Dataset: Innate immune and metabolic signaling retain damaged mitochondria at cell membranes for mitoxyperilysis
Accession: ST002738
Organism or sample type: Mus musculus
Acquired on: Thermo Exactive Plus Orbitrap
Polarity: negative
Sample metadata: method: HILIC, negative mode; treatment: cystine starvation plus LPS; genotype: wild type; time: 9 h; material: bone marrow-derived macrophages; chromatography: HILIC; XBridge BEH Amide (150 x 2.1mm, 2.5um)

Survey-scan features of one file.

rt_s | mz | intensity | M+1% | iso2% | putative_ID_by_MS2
903 | 790.4313 | 1.2e6 | 21 | - |
903 | 677.5092 | 1.2e6 | - | - |
906 | 647.5298 | 1.5e6 | - | - |
908 | 792.4283 | 2.2e6 | 27 | - |
915 | 268.8006 | 1.2e8 | - | - |
915 | 270.7976 | 7.8e7 | - | - |
915 | 266.8035 | 7.6e7 | - | - |
915 | 150.8866 | 4.3e7 | - | - |
915 | 152.8836 | 4.2e7 | - | - |
915 | 272.7946 | 2.7e7 | - | - |
915 | 326.7594 | 2.3e7 | - | - |
915 | 328.7564 | 1.9e7 | - | - |
915 | 324.7623 | 1.2e7 | - | - |
915 | 560.5913 | 9.2e6 | 4 | 86 |
915 | 330.7534 | 7.1e6 | - | - |
915 | 384.7179 | 7.0e6 | - | - |
915 | 386.7150 | 6.8e6 | - | - |
915 | 558.5942 | 6.4e6 | - | - |
915 | 446.6705 | 5.5e6 | - | - |
915 | 564.5853 | 4.4e6 | - | - |
915 | 794.4253 | 3.6e6 | - | - |
915 | 388.7119 | 3.5e6 | - | - |
915 | 382.7208 | 3.2e6 | - | - |
915 | 648.5285 | 2.3e6 | - | - |
915 | 556.5971 | 2.0e6 | - | - |
915 | 214.8362 | 2.0e6 | - | - |
915 | 566.5822 | 1.7e6 | - | - |
915 | 332.7504 | 1.6e6 | - | - |
915 | 660.5505 | 1.4e6 | - | - |
915 | 659.5521 | 1.3e6 | - | - |
915 | 661.5491 | 1.2e6 | - | - |
915 | 390.7090 | 1.2e6 | - | - |
915 | 662.5474 | 1.1e6 | - | - |
917 | 92.9279 | 3.5e8 | - | - |
917 | 94.9249 | 2.3e8 | - | - |
917 | 96.9220 | 4.0e7 | - | - |
917 | 210.8422 | 3.1e7 | - | - |
917 | 184.8864 | 2.9e7 | - | - |
917 | 208.8451 | 2.5e7 | - | - |
917 | 186.8835 | 1.8e7 | 2 | 11 |
917 | 212.8393 | 1.4e7 | - | - |
917 | 154.8807 | 1.4e7 | - | - |
917 | 350.8038 | 1.3e7 | - | - |
917 | 348.8068 | 8.2e6 | - | - |
917 | 352.8009 | 8.2e6 | - | - |
917 | 526.6758 | 4.5e6 | - | - |
917 | 586.6324 | 4.3e6 | - | - |
917 | 274.7916 | 3.7e6 | - | - |
917 | 140.8966 | 2.2e6 | - | - |
917 | 588.6293 | 2.1e6 | - | - |
917 | 642.5950 | 2.0e6 | - | - |
917 | 702.5517 | 1.6e6 | - | - |
917 | 644.5920 | 1.6e6 | 17 | 58 |
917 | 700.5548 | 1.5e6 | 67 | - |
917 | 818.4694 | 1.4e6 | - | - |
917 | 820.4663 | 1.3e6 | - | - |
917 | 182.8910 | 1.3e6 | - | - |
917 | 142.8935 | 1.2e6 | - | - |
917 | 816.4722 | 1.1e6 | - | - |
919 | 292.8451 | 4.8e7 | 2 | 48 |
919 | 290.8481 | 3.9e7 | - | - |
919 | 208.9309 | 2.2e7 | 3 | 27 |
919 | 314.8926 | 2.0e7 | - | - |
919 | 316.8897 | 1.8e7 | 4 | 30 |
919 | 232.9752 | 1.6e7 | 4 | - |
919 | 232.8895 | 1.2e7 | - | - |
919 | 234.8866 | 1.2e7 | - | - |
919 | 374.8483 | 1.1e7 | - | - |
919 | 372.8513 | 8.2e6 | - | - |
919 | 174.9310 | 6.4e6 | - | - |
919 | 376.8453 | 4.7e6 | - | - |
919 | 490.7651 | 4.7e6 | - | - |
919 | 296.8392 | 4.2e6 | - | - |
919 | 492.7620 | 4.0e6 | - | - |
919 | 176.9280 | 3.9e6 | - | - |
919 | 548.7231 | 3.8e6 | - | - |
919 | 432.8068 | 3.7e6 | - | - |
919 | 236.8835 | 3.4e6 | - | - |
919 | 434.8039 | 2.6e6 | - | - |
919 | 430.8096 | 2.3e6 | - | - |
919 | 456.8512 | 2.3e6 | - | - |
919 | 102.9567 | 2.0e6 | - | - |
921 | 116.9725 | 1.3e8 | 2 | 35 |
921 | 338.9371 | 3.7e7 | 6 | 62 |
921 | 420.9401 | 2.7e7 | - | - |
921 | 198.9755 | 2.0e7 | - | - |
921 | 256.9340 | 1.8e7 | 4 | 61 |
921 | 422.9372 | 1.6e7 | - | - |
921 | 502.9428 | 1.3e7 | - | - |
921 | 396.8957 | 1.1e7 | - | - |
921 | 398.8928 | 1.0e7 | - | - |
921 | 200.9725 | 6.1e6 | - | - |
921 | 342.9312 | 3.3e6 | - | - |
921 | 132.8678 | 3.1e6 | - | - |
921 | 400.8897 | 3.1e6 | - | - |
921 | 260.9279 | 1.8e6 | - | - |
921 | 206.0023 | 1.2e6 | - | - |
924 | 362.9816 | 5.5e7 | 8 | 33 |
924 | 280.9784 | 4.3e7 | 6 | 31 |
924 | 444.9845 | 4.2e7 | 9 | 30 |
924 | 123.9020 | 4.8e6 | - | - |
924 | 748.9559 | 2.9e6 | 17 | 48 |
924 | 125.9002 | 2.3e6 | - | - |
924 | 215.0326 | 1.9e6 | - | - |
924 | 830.9576 | 1.7e6 | 37 | 66 |
924 | 134.8648 | 1.6e6 | - | - |
924 | 148.0437 | 1.2e6 | - | - |
924 | 89.0242 | 1.1e6 | - | - |
926 | 526.9869 | 2.8e7 | 12 | 29 |
926 | 608.9905 | 1.9e7 | 14 | 30 |
926 | 690.9961 | 1.3e7 | 18 | 29 |
926 | 127.0012 | 6.3e6 | - | - |
926 | 291.0071 | 3.4e6 | - | - |
926 | 230.0465 | 2.4e6 | - | - |
926 | 125.8991 | 1.5e6 | - | - |
926 | 231.1348 | 1.2e6 | - | - |
928 | 772.9999 | 5.8e6 | 20 | 30 |
928 | 855.0039 | 4.1e6 | 29 | 26 |
928 | 478.9840 | 3.2e6 | 17 | 28 |
928 | 209.0042 | 1.3e6 | - | - |
930 | 537.0155 | 3.5e6 | - | - |
930 | 201.1243 | 1.1e6 | - | - |
933 | 373.0103 | 4.6e6 | 11 | - |
933 | 455.0131 | 3.7e6 | - | - |
933 | 60.0166 | 1.7e6 | - | - |
937 | 217.1191 | 4.4e6 | - | - |
937 | 299.1221 | 2.7e6 | - | - |
937 | 187.1087 | 2.3e6 | - | - |
937 | 269.1114 | 1.4e6 | - | - |
942 | 198.0747 | 3.7e7 | 6 | 1 |
942 | 116.0717 | 2.3e7 | 5 | - |
942 | 362.0807 | 1.0e7 | 12 | - |
942 | 444.0836 | 9.4e6 | 15 | 2 |
942 | 526.0860 | 7.5e6 | 16 | 2 |
942 | 608.0897 | 6.0e6 | 18 | - |
942 | 280.0775 | 5.1e6 | 8 | - |
942 | 690.0953 | 4.5e6 | 19 | - |
942 | 772.0994 | 2.9e6 | 23 | 7 |
942 | 201.1243 | 2.2e6 | - | - |
942 | 174.0301 | 1.7e6 | - | - |
942 | 530.0597 | 1.2e6 | - | - |
942 | 366.0546 | 1.2e6 | - | - |
942 | 612.0651 | 1.2e6 | 24 | - |
942 | 283.1273 | 1.1e6 | - | - |
942 | 448.0574 | 1.1e6 | 21 | - |
942 | 854.1031 | 1.1e6 | - | - |
944 | 180.0666 | 2.0e7 | 7 | 17 | Tyrosine, C9H11NO3 [M-H]-
944 | 263.0679 | 6.8e6 | 5 | - |
944 | 262.0692 | 3.7e6 | - | - |
944 | 284.0512 | 1.2e6 | - | - |
946 | 124.0073 | 3.9e8 | 0 | 6 |
946 | 206.0103 | 1.2e8 | 4 | 4 |
946 | 271.0036 | 3.9e7 | 3 | 7 |
946 | 370.0164 | 3.7e7 | 7 | 4 |
946 | 452.0193 | 3.5e7 | 9 | 3 |
946 | 534.0217 | 2.8e7 | 12 | 3 |
946 | 616.0270 | 2.5e7 | 14 | 3 |
946 | 288.0132 | 2.0e7 | 5 | 3 |
946 | 698.0308 | 1.5e7 | 17 | 2 |
946 | 780.0347 | 1.2e7 | 21 | 4 |
946 | 125.0106 | 8.6e6 | - | - |
946 | 181.9659 | 6.1e6 | - | - |
946 | 435.0098 | 5.4e6 | - | - |
946 | 599.0159 | 4.8e6 | - | - |
946 | 517.0123 | 4.5e6 | - | - |
946 | 862.0386 | 4.2e6 | 25 | 6 |
946 | 681.0215 | 4.1e6 | - | - |
946 | 763.0254 | 3.8e6 | 13 | - |
946 | 79.9570 | 3.5e6 | - | - |
946 | 125.0066 | 2.9e6 | - | - |
946 | 845.0290 | 2.7e6 | - | - |
946 | 427.9748 | 2.1e6 | - | - |
946 | 353.0068 | 2.0e6 | - | - |
946 | 591.9811 | 1.9e6 | - | - |
946 | 509.9774 | 1.8e6 | - | - |
946 | 345.9718 | 1.7e6 | - | - |
946 | 183.9629 | 1.6e6 | - | - |
946 | 673.9866 | 1.5e6 | 17 | 38 |
946 | 755.9907 | 1.2e6 | - | - |
946 | 591.0805 | 1.2e6 | - | - |
946 | 509.0764 | 1.1e6 | - | - |
946 | 125.0043 | 1.1e6 | - | - |
948 | 181.0717 | 6.4e7 | 5 | - | C6H14O6 [M-H]-
951 | 217.0481 | 1.6e6 | - | - |
955 | 196.0590 | 2.6e6 | - | - |
955 | 114.0559 | 1.2e6 | - | - |
957 | 305.0228 | 2.5e8 | - | - |
957 | 223.0198 | 1.1e8 | - | - |
957 | 553.0357 | 5.7e6 | 15 | - |
957 | 307.0267 | 3.3e6 | - | - |
962 | 143.0210 | 3.7e6 | - | - |
962 | 60.0167 | 1.6e6 | - | - |
962 | 881.0531 | 1.1e6 | - | - |
964 | 387.0260 | 2.7e8 | 11 | - |
964 | 469.0287 | 2.1e8 | 14 | 3 |
964 | 551.0310 | 1.7e8 | 15 | - |
964 | 633.0364 | 1.1e8 | 16 | 4 |
964 | 715.0403 | 8.4e7 | 19 | 5 |
964 | 797.0440 | 2.7e7 | 21 | 5 |
964 | 879.0480 | 1.5e7 | - | - |
964 | 619.0208 | 2.3e6 | - | - |
964 | 838.0473 | 2.0e6 | 26 | - |
964 | 701.0247 | 2.0e6 | - | - |
967 | 306.0262 | 2.1e7 | - | - |
967 | 172.0362 | 4.0e6 | - | - |
969 | 224.0232 | 6.8e6 | - | - |
969 | 367.0611 | 1.3e6 | - | - |
971 | 880.0512 | 3.4e6 | - | - |
971 | 217.1192 | 2.3e6 | - | - |
971 | 299.1221 | 1.8e6 | - | - |
973 | 245.0428 | 4.7e6 | - | - | C6H14O8P-
973 | 879.5498 | 1.1e6 | 17 | - |
978 | 729.1115 | 2.5e7 | 19 | 3 |
978 | 811.1152 | 1.4e7 | 24 | 6 |
978 | 893.1190 | 7.1e6 | 31 | 6 |
980 | 565.1038 | 4.6e7 | 15 | 4 |
980 | 647.1076 | 2.9e7 | 20 | 3 |
980 | 238.0915 | 4.7e6 | - | - |
980 | 459.0556 | 2.2e6 | - | - |
980 | 541.0579 | 1.3e6 | - | - |
982 | 237.0912 | 2.1e9 | 9 | 5 | C8H18N2O4S [M-H]-
982 | 319.0943 | 6.6e8 | 11 | 4 |
982 | 497.1714 | 1.9e8 | 16 | 7 |
982 | 401.0974 | 9.8e7 | 10 | 4 |
982 | 483.1001 | 8.4e7 | 14 | 3 |
982 | 661.1789 | 2.7e7 | 24 | 6 |
982 | 79.9567 | 2.2e7 | - | - |
982 | 579.1751 | 2.0e7 | 19 | - |
982 | 295.0497 | 1.6e7 | 6 | 30 |
982 | 743.1827 | 1.4e7 | 25 | 9 |
982 | 825.1866 | 8.4e6 | 25 | - |
982 | 238.0887 | 8.3e6 | - | - |
982 | 305.0785 | 6.8e6 | 7 | - |
982 | 839.2600 | 6.2e6 | - | - |
982 | 79.9560 | 4.1e6 | - | - |
982 | 320.0934 | 3.3e6 | - | - |
982 | 377.0527 | 1.8e6 | - | - |
982 | 469.0843 | 1.3e6 | - | - |
982 | 387.0815 | 1.3e6 | - | - |
982 | 68.3866 | 1.3e6 | - | - |
987 | 187.1087 | 1.3e6 | - | - |
989 | 198.9753 | 1.4e6 | - | - |
991 | 362.9814 | 5.9e6 | 10 | 33 |
991 | 444.9844 | 5.5e6 | 13 | - |
991 | 526.9868 | 4.3e6 | - | - |
991 | 280.9783 | 3.6e6 | 9 | - |
991 | 608.9904 | 3.1e6 | - | - |
991 | 455.0131 | 3.1e6 | - | - |
991 | 690.9962 | 2.6e6 | 23 | 38 |
991 | 528.9835 | 1.4e6 | 16 | - |
991 | 610.9886 | 1.1e6 | - | - |
994 | 773.0000 | 1.1e6 | 26 | 34 |
996 | 173.0931 | 2.7e6 | - | - |
996 | 619.0208 | 2.1e6 | - | - |
996 | 255.0959 | 1.8e6 | - | - |
998 | 217.1191 | 2.5e6 | 12 | - |
998 | 299.1223 | 1.9e6 | 13 | - |
998 | 289.0803 | 1.5e6 | - | - |
1001 | 553.0356 | 5.6e6 | 16 | - |
1001 | 537.0155 | 2.9e6 | - | - |
1003 | 387.0259 | 2.9e8 | - | - |
1003 | 633.0364 | 1.1e8 | - | - |
1003 | 470.0321 | 2.8e7 | - | - |
1003 | 717.0452 | 4.3e6 | - | - |
1003 | 307.0267 | 3.3e6 | 13 | - |
1003 | 799.0492 | 1.6e6 | 22 | - |
1003 | 446.9813 | 1.6e6 | - | - |
1005 | 60.0166 | 1.8e6 | - | - |
1008 | 305.0228 | 2.5e8 | - | - |
1008 | 223.0198 | 1.1e8 | 6 | - |
1008 | 373.0103 | 3.9e6 | - | - |
1008 | 291.0070 | 2.9e6 | - | - |
1010 | 469.0287 | 2.2e8 | - | - |
1010 | 551.0310 | 1.8e8 | 16 | - |
1010 | 715.0402 | 8.6e7 | 20 | - |
1010 | 388.0293 | 3.2e7 | - | - |
1010 | 634.0397 | 2.0e7 | 24 | - |
1010 | 471.0331 | 5.5e6 | - | - |
1010 | 838.0470 | 2.1e6 | - | - |
1012 | 141.0169 | 5.4e8 | - | - |
1012 | 797.0440 | 2.8e7 | 21 | - |
1012 | 879.0479 | 1.6e7 | 22 | - |
1012 | 600.0305 | 3.2e6 | 15 | - |
1012 | 701.0246 | 2.1e6 | - | - |
1015 | 190.0155 | 6.0e6 | 4 | 4 |
1015 | 436.0242 | 3.1e6 | 11 | - |
1015 | 354.0215 | 3.1e6 | 8 | - |
1015 | 518.0267 | 3.0e6 | 14 | - |
1015 | 682.0360 | 2.1e6 | 15 | - |
1015 | 108.0124 | 2.0e6 | - | - |
1015 | 764.0401 | 1.9e6 | 20 | - |
1015 | 272.0183 | 1.2e6 | - | - |
1017 | 389.0301 | 5.4e6 | - | - |
1017 | 335.0892 | 2.9e6 | - | - |
1017 | 60.0166 | 1.9e6 | - | - |
1019 | 306.0262 | 2.2e7 | - | - |
1019 | 383.1491 | 1.6e6 | - | - |
1019 | 881.0531 | 1.1e6 | - | - |
1022 | 308.0983 | 9.5e6 | 11 | - |
1022 | 390.1015 | 3.1e6 | 13 | - |
1024 | 498.0551 | 2.4e6 | 18 | - |
1024 | 203.1036 | 2.3e6 | - | - |
1024 | 285.1064 | 2.3e6 | - | - |
1026 | 170.0434 | 7.9e6 | 4 | - |
1026 | 416.0522 | 3.0e6 | 12 | - |
1026 | 334.0493 | 2.6e6 | 11 | - |
1026 | 580.0587 | 2.6e6 | 20 | - |
1026 | 662.0626 | 1.9e6 | 23 | - |
1026 | 744.0663 | 1.5e6 | 25 | - |
1033 | 212.0652 | 8.5e7 | 6 | 1 |
1033 | 88.0402 | 3.1e7 | 2 | - |
1033 | 376.0713 | 2.7e7 | 9 | - |
1033 | 458.0741 | 2.6e7 | 11 | 2 |
1033 | 540.0764 | 2.5e7 | 14 | 2 |
1033 | 130.0621 | 2.4e7 | 3 | - |
1033 | 622.0817 | 2.2e7 | 16 | 3 |
1033 | 704.0856 | 1.8e7 | 17 | 4 |
1033 | 294.0680 | 1.5e7 | 8 | - |
1033 | 786.0896 | 1.1e7 | 21 | 6 |
1033 | 283.1133 | 7.0e6 | 9 | - |
1033 | 868.0934 | 5.4e6 | 22 | 6 |
1033 | 611.1272 | 2.8e6 | - | - |
1033 | 693.1312 | 2.6e6 | - | - |
1033 | 529.1218 | 2.4e6 | - | - |
1033 | 447.1193 | 2.1e6 | - | - |
1033 | 775.1349 | 1.8e6 | - | - |
1033 | 857.1387 | 1.4e6 | - | - |
1033 | 365.1165 | 1.3e6 | - | - |
1038 | 478.9838 | 2.4e6 | 15 | - |
1042 | 257.0752 | 1.2e6 | - | - |
1042 | 879.5495 | 1.2e6 | - | - |
1042 | 175.0722 | 1.1e6 | - | - |
1044 | 205.0828 | 5.6e6 | - | - |
1044 | 287.0856 | 3.7e6 | - | - |
1044 | 225.0239 | 1.1e6 | - | - |
1047 | 446.0628 | 5.3e6 | 11 | - |
1047 | 364.0600 | 4.8e6 | 11 | - |
1047 | 528.0652 | 4.5e6 | 15 | 2 |
1047 | 838.0470 | 1.9e6 | 52 | - |
1049 | 200.0540 | 3.4e7 | 5 | 1 |
1049 | 118.0509 | 1.3e7 | 4 | - |
1049 | 282.0567 | 3.6e6 | 11 | - |
1049 | 610.0705 | 3.4e6 | 17 | 3 |
1049 | 692.0746 | 2.4e6 | 23 | 9 |
1049 | 259.0907 | 2.0e6 | 10 | - |
1049 | 774.0784 | 1.9e6 | 27 | - |
1051 | 60.0166 | 1.9e6 | - | - |
1051 | 246.1091 | 1.8e6 | - | - |
1051 | 303.0693 | 1.6e6 | - | - |
1051 | 221.0665 | 1.5e6 | 7 | - |
1051 | 118.9694 | 1.5e6 | - | - |
1051 | 524.1586 | 1.4e6 | 26 | - |
1051 | 363.0906 | 1.3e6 | - | - |
1054 | 170.0434 | 6.7e6 | - | - |
1054 | 416.0522 | 3.8e6 | - | - |
1054 | 498.0550 | 3.7e6 | 14 | - |
1054 | 580.0587 | 3.1e6 | 23 | - |
1054 | 334.0494 | 3.0e6 | 8 | - |
1054 | 281.0875 | 3.0e6 | 11 | - |
1054 | 662.0626 | 3.0e6 | 21 | - |
1054 | 442.1562 | 2.9e6 | 13 | - |
1054 | 382.1352 | 2.9e6 | 12 | - |
1054 | 744.0662 | 2.6e6 | 20 | - |
1054 | 88.0402 | 2.4e6 | - | - |
1054 | 179.0560 | 2.2e6 | 9 | - |
1054 | 271.0908 | 2.0e6 | - | - |
1054 | 263.0768 | 1.8e6 | 4 | - |
1054 | 252.0462 | 1.1e6 | - | - |
1058 | 156.0278 | 1.3e7 | 3 | - |
1058 | 402.0368 | 7.8e6 | 11 | - |
1058 | 566.0432 | 7.3e6 | 13 | 3 |
1058 | 484.0394 | 7.0e6 | 14 | - |
1058 | 320.0337 | 5.8e6 | 10 | - |
1058 | 74.0243 | 5.8e6 | - | - |
1058 | 730.0508 | 4.4e6 | 20 | 8 |
1058 | 238.0306 | 1.9e6 | - | - |
1058 | 812.0545 | 1.8e6 | 17 | - |
1060 | 648.0470 | 5.6e6 | 18 | - |
1065 | 191.0673 | 4.3e6 | - | - | C6H11N2O5-
1065 | 273.0701 | 2.6e6 | - | - |
1067 | 146.0457 | 2.6e6 | - | - |
1067 | 168.0277 | 1.3e6 | - | - |
1067 | 578.0430 | 1.2e6 | 27 | - |
1070 | 142.0202 | 2.4e7 | - | - |
1070 | 232.0936 | 1.2e6 | - | - |
1074 | 316.1164 | 6.5e6 | 9 | - | C8H20NO6P [M+CH3COO]-
1074 | 399.1438 | 4.4e6 | 15 | - |
1074 | 242.0796 | 3.4e6 | - | - |
1074 | 398.1194 | 2.1e6 | - | - |
1074 | 481.1465 | 1.8e6 | - | - |
1074 | 480.1222 | 1.7e6 | - | - |
1074 | 562.1260 | 1.7e6 | - | - |
1074 | 726.1334 | 1.5e6 | - | - |
1074 | 644.1298 | 1.5e6 | - | - |
1077 | 227.0647 | 3.1e6 | 7 | - |
1077 | 145.0617 | 2.6e6 | - | - |
1077 | 347.0395 | 2.6e6 | 12 | - |
1079 | 175.0723 | 2.0e6 | - | - |
1079 | 257.0752 | 1.9e6 | - | - |
1079 | 346.0556 | 1.5e6 | 18 | - |
